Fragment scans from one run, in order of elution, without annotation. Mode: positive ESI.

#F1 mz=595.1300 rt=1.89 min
m/z | 75.0333 | 85.0135 | 107.9383 | 137.1619 | 290.0670 | 317.0460 | 318.0536 | 319.0505 | 334.0952 | 350.2039 | 485.3067 | 566.9124
Height | 3 | 4 | 4 | 4 | 4 | 100 | 19 | 5 | 4 | 4 | 15 | 4

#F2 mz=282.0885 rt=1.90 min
m/z | 68.0497 | 92.0493 | 93.0523 | 95.0603 | 108.0443 | 109.0477 | 110.0600 | 122.0713 | 124.0869 | 125.0905 | 126.0943 | 157.0147 | 158.0065 | 159.0101 | 204.0435 | 205.0468 | 206.0388 | 207.0425 | 208.0427 | 213.1132 | 214.1168 | 282.0891
Height | 4 | 16 | 4 | 2 | 31 | 9 | 3 | 5 | 67 | 18 | 2 | 6 | 48 | 9 | 7 | 12 | 100 | 22 | 3 | 7 | 4 | 40

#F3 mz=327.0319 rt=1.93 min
m/z | 56.9654 | 112.8888 | 125.8827 | 163.0068 | 181.0197 | 199.0279 | 200.0335 | 206.0136 | 217.0410 | 244.9830 | 262.9890 | 263.9044 | 263.9940 | 280.9995 | 282.0071 | 286.0093 | 286.9261 | 299.0140 | 304.0179
Height | 3 | 2 | 3 | 4 | 30 | 95 | 6 | 5 | 12 | 11 | 100 | 21 | 3 | 86 | 4 | 13 | 5 | 4 | 6

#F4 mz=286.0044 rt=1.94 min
m/z | 117.8987 | 131.0956 | 158.9214 | 163.0086 | 181.0177 | 184.0063 | 199.0278 | 200.0334 | 201.0445 | 202.1099 | 217.0405 | 262.9886 | 263.9066 | 280.9998 | 282.0051
Height | 3 | 4 | 4 | 6 | 44 | 5 | 100 | 5 | 7 | 4 | 7 | 68 | 10 | 47 | 7

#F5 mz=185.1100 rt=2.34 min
m/z | 55.9348 | 84.9597 | 88.0215 | 90.9476 | 101.0597 | 102.9702 | 105.9346 | 116.9720 | 116.9971 | 117.9798 | 120.9809 | 123.9454 | 128.9508 | 135.0076 | 135.9454 | 143.9968 | 146.9614 | 162.0070 | 163.0022 | 163.9401 | 175.0337 | 181.9507
Height | 17 | 100 | 8 | 11 | 7 | 22 | 12 | 6 | 6 | 12 | 11 | 18 | 15 | 8 | 9 | 15 | 12 | 17 | 13 | 26 | 10 | 21

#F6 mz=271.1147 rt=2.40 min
m/z | 271.1145
Height | 100

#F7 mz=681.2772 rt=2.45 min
m/z | 101.0243 | 102.0556 | 115.1025 | 152.0705 | 153.0758 | 224.1075 | 225.1095 | 266.1212 | 267.1176 | 268.1172 | 283.1458 | 284.1280 | 285.1220 | 286.1309 | 299.1421 | 301.1588 | 365.1563 | 376.1209 | 383.1635 | 411.1605 | 429.1652 | 430.1685
Height | 5 | 11 | 4 | 100 | 12 | 26 | 5 | 13 | 28 | 4 | 5 | 21 | 87 | 19 | 4 | 13 | 4 | 4 | 4 | 8 | 91 | 19

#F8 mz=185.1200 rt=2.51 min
m/z | 55.9348 | 84.9597 | 88.0216 | 90.9477 | 101.0595 | 102.9701 | 105.9346 | 117.9798 | 120.9808 | 123.9454 | 128.9507 | 135.0078 | 135.9454 | 136.9534 | 143.9968 | 146.9615 | 153.9560 | 162.0072 | 163.0022 | 163.9401 | 175.0313 | 181.9507
Height | 21 | 100 | 10 | 11 | 6 | 26 | 13 | 14 | 14 | 19 | 18 | 9 | 9 | 6 | 17 | 16 | 8 | 19 | 16 | 33 | 6 | 22

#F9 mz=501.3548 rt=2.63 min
m/z | 81.0704 | 102.0912 | 103.0955 | 118.0874 | 123.1180 | 128.1083 | 143.9838 | 315.8605 | 501.3526
Height | 3 | 100 | 3 | 10 | 10 | 4 | 2 | 2 | 44

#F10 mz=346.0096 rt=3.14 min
m/z | 70.0656 | 99.0923 | 101.0239 | 112.0994 | 113.1033 | 114.9363 | 123.1178 | 157.0072 | 158.0151 | 162.0098 | 172.0311 | 174.0107 | 186.0472 | 215.1177 | 217.0301 | 229.9988 | 243.0088 | 255.1119 | 269.1326 | 297.1266 | 302.0179 | 315.1383
Height | 6 | 4 | 5 | 87 | 5 | 5 | 5 | 5 | 4 | 4 | 5 | 4 | 5 | 100 | 12 | 5 | 6 | 17 | 11 | 11 | 29 | 13

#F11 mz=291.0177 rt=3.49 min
m/z | 55.9348 | 105.0703 | 132.0656 | 133.0648 | 134.0681 | 160.0603 | 183.0111 | 194.0050 | 196.0208 | 209.9976 | 223.9796 | 224.0157 | 224.0402 | 225.0214 | 225.0462 | 226.0486 | 228.0081 | 243.0563 | 268.0024 | 269.0075 | 286.0127
Height | 18 | 3 | 32 | 100 | 11 | 50 | 14 | 10 | 2 | 12 | 7 | 16 | 7 | 2 | 9 | 2 | 12 | 2 | 32 | 5 | 15

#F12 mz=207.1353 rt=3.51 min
m/z | 84.9597 | 102.9701 | 115.9653 | 120.9808 | 125.9863 | 143.9968 | 162.0074 | 184.9695 | 191.0704 | 203.9388 | 207.1388
Height | 100 | 21 | 3 | 10 | 15 | 45 | 5 | 3 | 3 | 4 | 5

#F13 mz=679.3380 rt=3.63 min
m/z | 64.0944 | 69.8931 | 80.9517 | 93.1317 | 105.9289 | 124.0768 | 166.0867 | 184.0755 | 192.1018 | 264.0892 | 301.1581 | 317.1898 | 343.1675 | 389.1765
Height | 5 | 5 | 6 | 6 | 7 | 7 | 9 | 23 | 100 | 8 | 34 | 10 | 9 | 8

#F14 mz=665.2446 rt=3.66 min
m/z | 101.0233 | 161.0723 | 162.0553 | 187.0866 | 188.0706 | 189.0744 | 189.1044 | 205.0970 | 215.0846 | 232.0834 | 233.0915 | 234.0985 | 241.1002 | 269.0963 | 291.0970 | 315.0634 | 315.1008 | 315.1381 | 316.1046 | 316.1413 | 333.1075 | 443.1534
Height | 10 | 5 | 9 | 10 | 100 | 9 | 5 | 11 | 7 | 9 | 41 | 5 | 5 | 18 | 9 | 7 | 69 | 94 | 15 | 15 | 23 | 7

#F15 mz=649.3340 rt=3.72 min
m/z | 57.0705 | 69.0705 | 71.8886 | 82.0654 | 84.0816 | 119.8920 | 121.1029 | 156.1017 | 157.1067 | 173.1304 | 184.0755 | 219.1338 | 220.1405 | 262.2521 | 264.2681 | 265.2764 | 299.1407 | 323.8407 | 445.4449 | 504.3730
Height | 3 | 5 | 3 | 5 | 34 | 4 | 4 | 86 | 13 | 7 | 14 | 100 | 7 | 25 | 74 | 17 | 6 | 4 | 4 | 5

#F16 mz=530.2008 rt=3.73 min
m/z | 56.9652 | 136.9237 | 154.9340 | 172.9427 | 190.9533 | 195.9587 | 213.9691 | 327.1625 | 345.1732 | 346.1832 | 363.1833 | 407.1195 | 408.1309 | 425.1299 | 426.1326 | 427.1395 | 443.1407 | 444.1440 | 445.1400 | 448.1566 | 466.1548 | 484.1761
Height | 3 | 3 | 12 | 43 | 34 | 30 | 23 | 7 | 10 | 3 | 8 | 12 | 3 | 35 | 8 | 2 | 100 | 28 | 6 | 2 | 4 | 3

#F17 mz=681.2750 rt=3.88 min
m/z | 51.9609 | 65.0884 | 152.0722 | 184.0751 | 299.1381 | 300.1477 | 412.1636 | 429.1718 | 431.0286 | 453.8440 | 461.1150 | 526.6437 | 660.1655
Height | 6 | 6 | 34 | 14 | 100 | 30 | 6 | 27 | 7 | 7 | 7 | 6 | 8

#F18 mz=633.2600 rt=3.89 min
m/z | 70.0657 | 74.0607 | 84.0816 | 89.0606 | 129.1027 | 132.1082 | 134.9859 | 148.0767 | 190.0884 | 196.8995 | 202.1086 | 284.1173 | 299.1378 | 300.1414 | 301.1493 | 327.1375 | 427.1528 | 429.1729 | 578.4102 | 583.8447
Height | 3 | 2 | 3 | 3 | 3 | 2 | 2 | 3 | 3 | 2 | 3 | 2 | 100 | 34 | 4 | 3 | 5 | 11 | 2 | 2

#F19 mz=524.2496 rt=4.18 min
m/z | 81.0705 | 86.0971 | 104.1068 | 105.1110 | 184.0761 | 197.0985 | 215.1098 | 225.1293 | 243.1415 | 267.1735 | 268.1801 | 285.1553 | 285.1840 | 286.1868 | 303.1985 | 331.1889 | 332.1988 | 381.8597 | 385.2774 | 447.3519 | 461.2258 | 462.2308
Height | 2 | 3 | 23 | 3 | 34 | 3 | 8 | 3 | 7 | 29 | 3 | 5 | 100 | 22 | 4 | 43 | 14 | 2 | 2 | 3 | 11 | 2

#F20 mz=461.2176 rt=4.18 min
m/z | 57.0708 | 100.8740 | 123.1179 | 133.0663 | 141.0190 | 173.0612 | 184.0760 | 197.0985 | 202.1103 | 215.1099 | 216.1130 | 225.1302 | 243.1416 | 263.1142 | 267.1736 | 268.1775 | 285.1551 | 285.1836 | 286.1925 | 447.3571
Height | 4 | 4 | 4 | 15 | 4 | 8 | 4 | 20 | 5 | 44 | 4 | 15 | 15 | 4 | 89 | 26 | 6 | 100 | 24 | 5

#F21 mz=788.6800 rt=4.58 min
m/z | 60.0815 | 86.0963 | 125.0000 | 184.0733 | 185.0768 | 186.0783
Height | 2 | 11 | 4 | 100 | 10 | 2

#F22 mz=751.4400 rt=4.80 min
m/z | 84.0815 | 86.0971 | 91.0545 | 95.0864 | 119.0861 | 129.1032 | 184.0736 | 361.2784 | 437.1931 | 438.1979 | 737.8721
Height | 5 | 9 | 2 | 3 | 3 | 3 | 19 | 3 | 100 | 38 | 2

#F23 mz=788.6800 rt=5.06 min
m/z | 60.0811 | 86.0964 | 104.1068 | 124.9998 | 184.0733 | 185.0768 | 186.0777
Height | 2 | 11 | 2 | 4 | 100 | 11 | 2

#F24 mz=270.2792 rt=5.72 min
m/z | 57.0702 | 71.0856 | 81.0705 | 85.0652 | 85.1020 | 95.0860 | 120.9237 | 229.2368 | 270.2828
Height | 20 | 16 | 2 | 1 | 9 | 2 | 2 | 2 | 100

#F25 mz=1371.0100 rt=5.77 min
m/z | 67.0550 | 67.8883 | 81.0704 | 86.0964 | 107.0867 | 146.9818 | 184.0732 | 333.8004 | 621.4943 | 712.8194
Height | 3 | 2 | 4 | 64 | 3 | 100 | 59 | 4 | 6 | 3

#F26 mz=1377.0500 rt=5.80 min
m/z | 81.0707 | 86.0964 | 95.0863 | 125.0014 | 146.9817 | 184.0733 | 185.0767 | 782.5678
Height | 2 | 20 | 3 | 3 | 38 | 100 | 5 | 3

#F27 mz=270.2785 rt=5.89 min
m/z | 57.0706 | 67.0552 | 69.0707 | 81.0706 | 83.0862 | 84.0812 | 91.9290 | 97.1017
Height | 88 | 68 | 100 | 60 | 46 | 69 | 69 | 57

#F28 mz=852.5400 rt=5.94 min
m/z | 86.0964 | 125.0012 | 146.9817 | 184.0733 | 185.0794 | 669.4979
Height | 25 | 5 | 28 | 100 | 4 | 5

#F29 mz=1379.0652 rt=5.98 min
m/z | 86.0964 | 125.0000 | 146.9817 | 184.0733 | 185.0767 | 599.5002 | 782.5665
Height | 19 | 3 | 30 | 100 | 5 | 2 | 4

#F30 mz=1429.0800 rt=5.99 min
m/z | 57.0705 | 67.0549 | 71.0737 | 71.0862 | 81.0705 | 85.1017 | 86.0964 | 91.0544 | 93.0704 | 95.0862 | 109.1023 | 146.9817 | 184.0733 | 647.5109 | 648.5154 | 649.5251
Height | 2 | 2 | 3 | 3 | 3 | 2 | 50 | 2 | 3 | 3 | 3 | 100 | 18 | 3 | 2 | 10

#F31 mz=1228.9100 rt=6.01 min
m/z | 63.9605 | 86.0964 | 94.8888 | 146.9816 | 159.0062 | 184.0760 | 304.7396 | 438.4703 | 638.8921 | 695.2407 | 968.1564
Height | 6 | 55 | 7 | 100 | 6 | 35 | 6 | 7 | 8 | 7 | 7

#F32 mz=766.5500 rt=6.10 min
m/z | 57.0703 | 60.0811 | 86.0964 | 124.9998 | 146.9817 | 184.0733 | 185.0769 | 583.4683
Height | 2 | 2 | 18 | 4 | 19 | 100 | 3 | 2

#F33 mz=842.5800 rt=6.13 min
m/z | 60.0814 | 71.0861 | 86.0964 | 91.9257 | 125.0014 | 146.9816 | 184.0733 | 185.0774 | 659.5049
Height | 2 | 2 | 29 | 3 | 6 | 23 | 100 | 9 | 3

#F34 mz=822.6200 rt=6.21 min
m/z | 60.0815 | 86.0964 | 124.9998 | 146.9818 | 184.0504 | 184.0733 | 185.0768
Height | 3 | 22 | 5 | 12 | 3 | 100 | 9

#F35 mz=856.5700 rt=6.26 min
m/z | 67.0550 | 79.0548 | 81.0704 | 86.0964 | 91.9273 | 95.0861 | 125.0008 | 146.9817 | 184.0733 | 185.0791 | 673.5284
Height | 2 | 2 | 3 | 39 | 2 | 2 | 6 | 47 | 100 | 8 | 8

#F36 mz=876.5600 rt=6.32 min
m/z | 67.0549 | 81.0704 | 83.0857 | 86.0964 | 95.0865 | 146.9818 | 184.0496 | 184.0733 | 625.5225 | 808.5944
Height | 2 | 3 | 2 | 31 | 3 | 57 | 4 | 100 | 4 | 4

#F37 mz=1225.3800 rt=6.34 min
m/z | 57.0704 | 81.0706 | 86.0964 | 95.0859 | 97.8742 | 124.0807 | 146.9817 | 153.8641 | 184.0735 | 185.0785 | 198.0916 | 205.2599 | 367.7964 | 424.6543 | 514.2147 | 853.6567
Height | 4 | 4 | 54 | 4 | 4 | 4 | 88 | 4 | 100 | 5 | 5 | 4 | 4 | 4 | 4 | 4

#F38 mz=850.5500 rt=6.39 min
m/z | 86.0963 | 87.0445 | 87.0999 | 91.0574 | 95.0862 | 146.9817 | 167.0577 | 171.0856 | 184.0733 | 185.0790 | 223.0666 | 285.0118 | 355.0734 | 359.0324
Height | 46 | 5 | 3 | 17 | 3 | 56 | 3 | 3 | 100 | 4 | 3 | 4 | 3 | 4

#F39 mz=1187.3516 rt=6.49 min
m/z | 57.0704 | 67.0551 | 81.0706 | 86.0965 | 95.0865 | 125.0014 | 146.9818 | 184.0734 | 185.0777
Height | 3 | 4 | 3 | 34 | 3 | 5 | 42 | 100 | 6

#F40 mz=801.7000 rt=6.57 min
m/z | 60.0812 | 71.0732 | 86.0964 | 95.0855 | 125.0000 | 146.9818 | 184.0735 | 185.0771 | 619.4690 | 620.4695
Height | 3 | 2 | 28 | 2 | 5 | 30 | 100 | 6 | 9 | 3

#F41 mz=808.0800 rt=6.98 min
m/z | 60.0811 | 86.0964 | 124.9999 | 146.9818 | 184.0734 | 185.0770
Height | 2 | 17 | 5 | 11 | 100 | 11

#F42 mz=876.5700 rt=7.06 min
m/z | 81.0706 | 86.0963 | 91.9237 | 91.9284 | 104.1080 | 127.9415 | 146.9820 | 184.0734 | 208.7619 | 225.9137 | 808.6036
Height | 3 | 31 | 4 | 4 | 3 | 3 | 56 | 100 | 3 | 3 | 3

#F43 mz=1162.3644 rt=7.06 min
m/z | 60.0817 | 81.0706 | 86.0965 | 104.1076 | 124.9998 | 146.9818 | 184.0504 | 184.0734 | 185.0769
Height | 3 | 3 | 27 | 2 | 5 | 25 | 3 | 100 | 6

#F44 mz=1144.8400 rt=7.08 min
m/z | 67.0548 | 81.0703 | 86.0964 | 95.0861 | 125.0010 | 146.9817 | 184.0733 | 445.8617 | 542.4974 | 611.9258 | 758.6877
Height | 3 | 3 | 40 | 3 | 3 | 46 | 100 | 2 | 3 | 3 | 3

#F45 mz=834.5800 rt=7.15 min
m/z | 60.0812 | 86.0964 | 124.9999 | 146.9818 | 184.0734 | 185.0770
Height | 3 | 18 | 4 | 11 | 100 | 7

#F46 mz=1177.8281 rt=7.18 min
m/z | 86.0964 | 95.0861 | 125.0007 | 145.1657 | 146.9818 | 184.0733 | 185.0791 | 198.0914 | 409.7410 | 738.4428
Height | 37 | 3 | 2 | 2 | 43 | 100 | 7 | 3 | 2 | 2

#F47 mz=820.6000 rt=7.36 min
m/z | 60.0816 | 86.0965 | 95.0862 | 124.9999 | 146.9819 | 162.9577 | 184.0735 | 185.0771
Height | 2 | 24 | 2 | 5 | 18 | 3 | 100 | 5

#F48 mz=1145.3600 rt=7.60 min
m/z | 67.0550 | 86.0963 | 87.1002 | 91.8591 | 95.0861 | 125.0011 | 146.9818 | 184.0732 | 185.0781 | 518.3748 | 542.4948 | 558.0760
Height | 3 | 34 | 2 | 2 | 2 | 3 | 42 | 100 | 3 | 2 | 4 | 2

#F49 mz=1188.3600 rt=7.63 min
m/z | 60.0816 | 67.0551 | 81.0706 | 86.0964 | 87.1005 | 95.0863 | 124.9998 | 146.9818 | 184.0509 | 184.0734 | 185.0769 | 198.0923
Height | 3 | 2 | 3 | 29 | 2 | 2 | 5 | 34 | 3 | 100 | 8 | 2

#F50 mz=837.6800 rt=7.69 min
m/z | 60.0812 | 86.0964 | 87.0997 | 104.1069 | 124.9999 | 146.9818 | 184.0734 | 185.0770 | 186.0779 | 654.6149 | 655.6185 | 778.6064
Height | 3 | 28 | 3 | 2 | 6 | 12 | 100 | 9 | 3 | 5 | 2 | 2

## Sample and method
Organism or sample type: Homo sapiens
Instrument: Q Exactive
Preparation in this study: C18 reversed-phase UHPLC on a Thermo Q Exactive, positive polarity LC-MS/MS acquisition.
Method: C18 RP-UHPLC, positive mode, Q Exactive
Material: blood plasma
Data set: ONR HumanStudy
